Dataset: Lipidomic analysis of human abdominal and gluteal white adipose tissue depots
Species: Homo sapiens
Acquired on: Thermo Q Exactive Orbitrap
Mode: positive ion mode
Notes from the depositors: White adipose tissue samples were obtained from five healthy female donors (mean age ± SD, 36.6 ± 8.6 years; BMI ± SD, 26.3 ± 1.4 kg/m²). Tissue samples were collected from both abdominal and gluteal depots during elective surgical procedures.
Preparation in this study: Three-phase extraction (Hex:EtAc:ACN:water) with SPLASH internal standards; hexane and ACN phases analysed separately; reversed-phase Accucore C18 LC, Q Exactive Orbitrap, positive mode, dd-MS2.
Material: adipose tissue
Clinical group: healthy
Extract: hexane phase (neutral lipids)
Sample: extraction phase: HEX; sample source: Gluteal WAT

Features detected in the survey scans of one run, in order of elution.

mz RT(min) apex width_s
862.9231 21.11 1.2e6 13
818.7612 21.11 9.7e5 13
1004.8650 21.11 6.4e5 16
269.2114 21.11 4.1e5 21
947.7369 21.16 8.0e5 21
962.7500 21.16 7.7e5 16
251.1857 21.16 7.3e5 37
965.8375 21.16 6.5e5 16
922.7322 21.16 4.7e5 16
613.5607 21.16 3.9e5 18
419.2472 21.16 3.3e5 18
368.4256 21.16 2.7e5 18
889.7146 21.20 1.8e6 21
858.7939 21.20 1.8e6 10
391.2849 21.20 1.8e6 24
919.7726 21.20 1.4e6 21
361.2226 21.20 1.4e6 42
957.7873 21.20 1.4e6 26
929.7572 21.20 9.1e5 10
516.4271 21.20 8.0e5 24
844.7767 21.20 7.8e5 16
966.8454 21.20 7.6e5 18
591.5356 21.20 7.3e5 18
272.2588 21.20 6.8e5 37
818.7252 21.20 6.3e5 18
612.5575 21.20 5.6e5 45
794.7240 21.24 1.0e6 55
311.2222 21.24 4.7e5 24
610.5415 21.29 5.3e5 21
918.8293 21.38 1.2e6 21
603.4654 21.60 5.0e5 13
577.4460 21.60 4.2e5 24
898.7325 21.64 1.4e6 13
862.8288 21.64 5.7e5 26
953.8371 21.73 1.6e6 13
601.5204 21.73 1.4e6 18
904.9172 21.73 9.5e5 11
903.7471 21.77 1.6e6 13
578.4657 21.77 4.3e5 21
834.7611 21.82 1.2e6 11
